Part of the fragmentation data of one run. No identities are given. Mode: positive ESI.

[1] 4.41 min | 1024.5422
129.1030[36],229.1507[78],357.1890[28],408.1888[30],439.2323[26],492.3255[26],539.2502[27],557.2107[35],624.3154[28],688.3785[30],711.3015[27],774.3864[33],868.4663[35],872.3442[28],879.8683[26],908.4616[32],923.5084[33],1010.0386[27],1020.7897[30],1021.5086[37],1021.5765[32],1024.5428[999]

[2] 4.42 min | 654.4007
120.0828[76],159.0892[73],183.0807[78],201.1240[135],227.1790[95],228.1339[89],229.1188[347],229.1566[76],243.1433[74],341.2176[146],342.2024[999],343.2000[155],413.2712[102],426.1801[122],429.2599[72],434.2646[178],441.2763[325],442.2743[189],511.7552[100],539.2583[121],570.3662[100],652.3702[161]

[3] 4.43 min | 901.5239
302.1360[108],342.2046[108],356.2162[93],387.2253[113],415.2166[351],416.2246[91],427.2534[118],469.2948[133],500.3051[136],510.2876[132],528.3021[516],529.3071[191],556.2986[97],596.3618[96],613.3925[157],623.3782[116],641.3905[546],642.3954[144],657.3321[167],770.4351[353],771.4294[167],901.5163[999]

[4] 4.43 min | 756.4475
120.0852[109],159.0923[96],197.1288[434],198.1317[106],201.1217[217],215.1396[120],227.1733[98],229.1563[109],298.1773[208],310.2096[453],360.2109[274],379.2348[101],397.2432[291],399.2451[97],425.2350[520],426.2401[243],492.3106[98],510.3380[185],556.3318[999],557.3353[205],721.4373[95],756.4486[222]

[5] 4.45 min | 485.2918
118.0842[100],120.0793[325],141.1038[100],169.0973[285],169.1346[221],197.1263[164],199.1802[454],227.1751[107],229.1167[67],229.1545[999],230.1575[210],231.1104[159],232.1225[138],244.1093[137],262.1176[75],316.1651[209],317.1717[74],324.2239[71],365.2191[178],423.2893[78],430.2105[88],431.1979[127]

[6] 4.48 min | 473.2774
86.0966[220],102.0379[88],110.0732[32],112.1114[39],113.0945[38],127.0462[30],130.0623[30],137.0741[37],159.0578[32],172.0780[95],183.1561[33],185.1650[30],199.1806[53],215.1208[999],227.1755[38],229.1522[31],231.1718[59],243.1175[115],244.1183[40],253.1659[40],309.9700[32],354.1276[30]

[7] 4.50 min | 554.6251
120.0818[245],159.0940[242],184.0713[283],187.0699[185],202.0831[481],203.0829[230],213.0482[230],215.1384[197],226.1183[157],230.0759[999],231.0754[243],279.1650[263],298.1373[162],309.1100[210],315.1658[175],343.1609[256],374.6703[182],378.7031[207],517.3166[248],518.3061[390],520.2656[166],522.2997[234]

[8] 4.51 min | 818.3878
120.0783[176],187.1438[455],215.1387[292],229.1518[275],245.1830[238],263.1401[220],314.1501[224],344.1764[203],444.2433[450],475.2818[233],553.2964[209],554.2900[467],556.3349[195],557.3337[999],558.3221[266],571.3070[290],572.2944[355],684.3861[366],685.3777[498],736.3940[170],815.4880[440],816.4864[402]

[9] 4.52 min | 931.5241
159.0904[225],272.1688[118],315.1608[202],357.1876[149],373.1849[999],374.1855[260],446.2600[146],486.2726[420],543.2985[141],559.3464[315],560.3455[130],600.3193[153],669.3389[173],670.3364[156],687.3456[240],745.4251[276],746.4195[110],764.3922[108],782.4158[395],783.4146[141],800.4303[340],931.5283[660]

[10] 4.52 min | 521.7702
104.0537[74],113.0685[58],120.0804[999],121.0836[53],166.0853[55],213.0912[71],215.1386[81],217.1380[95],233.1604[56],245.1308[166],249.1174[168],263.1378[405],264.1478[61],267.1325[241],279.1680[113],295.1549[53],316.1460[54],396.1859[73],417.2596[231],512.7667[234],513.2671[129],513.7619[53]

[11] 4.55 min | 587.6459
146.0974[454],183.1474[404],185.1600[348],197.0914[757],201.1207[487],213.1611[765],215.1402[495],243.1714[554],263.1351[556],280.1305[409],280.1652[385],328.2283[350],329.1410[999],341.2251[409],342.1996[848],376.2217[348],379.1911[368],414.2278[355],425.2018[404],442.2248[394],558.2761[352],587.6487[642]

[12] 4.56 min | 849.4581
104.0580[120],249.1258[220],453.2669[124],457.2159[110],475.2571[275],574.2929[481],575.2874[302],615.3245[119],678.8614[107],687.3441[127],702.3834[111],778.8950[122],807.9963[275],813.4252[112],836.0743[111],845.4395[170],845.9421[372],846.9576[209],847.3965[187],847.4902[117],847.6176[106],849.4598[999]

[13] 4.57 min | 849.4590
301.1196[97],512.2731[108],558.2020[188],574.2873[243],575.2966[134],616.3176[97],625.3728[101],667.8771[112],698.3622[99],714.3800[108],739.6975[94],807.9937[306],815.4635[188],816.4756[93],840.4609[138],845.3914[136],845.9216[117],846.4305[180],846.9437[243],847.4274[126],847.4664[118],849.4565[999]

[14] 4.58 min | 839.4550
177.1148[104],229.1519[185],277.1558[140],313.1825[119],433.2482[96],440.2157[173],540.3019[134],551.9319[121],651.7946[102],677.8765[111],696.9379[109],728.3428[108],742.3251[114],757.4142[96],781.3427[100],793.3751[116],800.0390[101],822.4389[108],834.4558[98],836.4254[116],837.7428[122],839.4604[999]

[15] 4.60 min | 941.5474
215.1460[116],229.1523[138],421.2215[184],429.2514[148],470.2040[107],487.2327[249],583.2830[160],600.3159[322],601.3259[183],665.3677[211],666.3728[107],685.3990[107],686.4119[137],696.3686[617],697.3726[313],713.3972[999],714.3980[261],891.3997[107],938.5538[110],939.4989[176],939.5974[142],941.5510[965]

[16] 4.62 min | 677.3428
120.0805[511],174.0853[282],202.0817[622],203.0852[103],219.1484[165],235.1084[115],288.2010[205],331.1391[358],332.1235[124],349.1499[999],350.1522[189],417.2435[205],448.2165[324],449.2150[86],564.3121[412],565.3134[140],576.8088[126],577.3013[95],668.3359[94],668.8294[184],669.3287[99],677.3419[770]

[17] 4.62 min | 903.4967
342.1991[120],352.1895[92],441.2726[233],477.2710[281],588.3383[243],634.3776[78],677.3450[89],678.3499[95],701.1929[74],716.8808[81],779.9005[75],796.9111[74],796.9449[87],843.4539[137],844.3898[89],885.8926[75],899.9045[138],900.4746[136],900.9310[76],901.5203[149],901.9210[87],903.4995[999]

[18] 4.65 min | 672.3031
120.0789[241],129.1012[235],187.1435[182],215.1379[267],227.1786[161],229.1224[168],229.1504[278],263.1389[349],272.1651[189],300.1684[230],312.1626[187],360.1552[143],429.2102[279],442.2591[166],479.2344[201],507.2157[147],525.2323[269],577.3193[159],643.4035[178],668.7549[142],670.0396[196],672.3037[999]

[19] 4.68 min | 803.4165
245.1812[101],263.1390[999],344.1454[131],372.1975[101],507.7845[117],528.3154[112],572.9268[100],573.2527[113],585.3442[99],605.2840[102],605.8456[135],606.3374[143],658.3365[105],690.8414[99],705.3818[207],711.6163[99],712.8544[114],721.8870[153],731.4041[99],795.8907[106],798.4035[128],801.3666[103]

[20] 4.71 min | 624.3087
102.0622[34],110.0674[45],120.0797[33],185.1656[299],187.1463[50],213.1580[156],229.1516[58],247.1110[999],248.1143[114],263.1404[47],328.1847[93],360.1902[36],395.1632[35],399.2380[38],414.1765[34],487.7611[48],529.1988[64],613.8150[34],614.3073[38],621.3221[47],622.0331[113],624.3046[42]

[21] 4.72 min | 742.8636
104.0521[90],120.0804[67],218.0955[91],229.1506[70],246.0892[258],247.0899[59],288.2042[81],315.1122[100],333.1231[172],334.1789[71],417.2393[75],435.1674[85],462.1669[83],463.1649[82],480.1889[80],564.3121[165],620.3333[76],677.3171[82],677.3898[69],734.3563[124],734.8521[85],742.8613[999]

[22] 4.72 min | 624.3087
120.0822[75],185.1631[325],199.1830[41],213.1629[102],223.1649[47],229.1619[41],245.1308[43],247.1099[999],247.1447[45],248.1144[111],249.1134[81],263.1283[77],398.2163[44],414.1675[56],487.2507[51],518.7580[62],529.2063[46],594.0967[53],608.0496[41],621.3258[53],622.0376[85],624.3155[140]

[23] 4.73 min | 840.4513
120.0800[118],215.1439[110],327.1219[139],347.1526[165],349.1561[169],412.2143[170],413.2186[186],431.2075[131],440.2110[790],441.2152[103],538.3556[113],539.2807[999],539.4009[111],540.2841[277],570.8035[101],745.3829[104],797.3902[130],835.4330[102],835.7823[116],837.9194[101],838.3797[131],840.4579[173]

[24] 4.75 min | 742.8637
213.1584[163],246.0915[361],288.1975[144],298.2119[185],316.0975[118],342.1903[120],397.2783[374],435.1742[193],452.1447[115],462.1766[181],480.1903[132],510.3674[190],561.2548[133],564.3015[146],581.3945[214],668.8519[150],700.3474[161],712.3161[122],734.8441[251],735.3421[176],740.1788[115],742.8643[999]

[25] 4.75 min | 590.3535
86.0951[146],177.0834[271],185.0921[152],201.1196[474],202.0825[178],212.1021[435],213.1500[145],229.1157[771],230.1240[235],231.1665[167],325.1815[238],331.1434[153],341.2213[205],342.2043[999],343.2038[276],349.1524[219],350.1468[164],425.2353[173],441.2661[322],442.2658[716],443.2711[233],509.2690[197]

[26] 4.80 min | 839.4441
120.0834[220],187.0718[319],216.1000[200],276.1179[408],344.1609[237],347.1566[754],349.1482[999],350.1628[196],448.2221[597],560.2333[218],562.2554[236],616.3465[292],677.2929[200],703.8472[643],704.3633[313],704.8497[219],745.3806[286],756.9105[203],758.4148[246],796.8845[427],797.3912[455],839.4450[693]

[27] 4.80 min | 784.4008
120.0802[295],201.0860[157],263.1376[222],279.1449[143],321.1182[141],334.1781[177],448.1999[132],473.2434[155],511.2290[131],571.7568[132],624.8238[378],625.3199[282],647.3307[159],676.3840[152],694.6945[141],698.8535[152],700.8752[215],731.3822[170],739.8664[180],782.4880[152],782.5382[179],784.3985[999]

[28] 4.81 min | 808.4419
120.0800[75],187.1050[60],229.1541[999],230.1615[88],243.1693[99],280.1350[69],413.4192[65],427.2296[51],526.8228[50],614.8625[54],623.3156[57],644.3408[158],644.8632[57],645.8389[56],693.8536[60],694.3661[128],694.8776[104],703.3096[53],769.3464[53],787.9259[64],799.5729[62],805.9444[52]

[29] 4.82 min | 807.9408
215.1368[146],229.1535[999],230.1635[173],243.1657[113],344.2640[103],383.2373[101],428.2159[121],430.2999[109],453.2861[110],522.9495[108],554.8191[107],577.2365[125],631.3437[139],644.3433[109],653.8709[116],665.6736[123],693.8571[126],694.0518[104],698.8394[97],718.3820[129],724.5590[97],805.4077[158]

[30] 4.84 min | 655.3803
200.1370[216],212.1014[503],246.0894[616],325.1851[290],341.2152[210],345.1568[227],359.1724[992],360.1755[220],425.2400[369],440.2923[194],442.2664[999],443.2688[185],444.2612[204],458.2442[283],472.2583[818],473.2560[316],509.2720[218],543.3289[224],554.2978[307],571.3275[860],572.3333[285],622.3575[222]

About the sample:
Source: Homo sapiens
Instrument: maXis
Preparation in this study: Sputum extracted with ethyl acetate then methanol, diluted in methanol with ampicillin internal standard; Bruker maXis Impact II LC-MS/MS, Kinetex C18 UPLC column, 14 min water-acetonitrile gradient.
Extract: ethyl acetate and methanol
Material: sputum
Method: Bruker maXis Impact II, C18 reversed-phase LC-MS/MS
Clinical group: cystic fibrosis
Project: Longitudinal CF Sputum Samples
MassIVE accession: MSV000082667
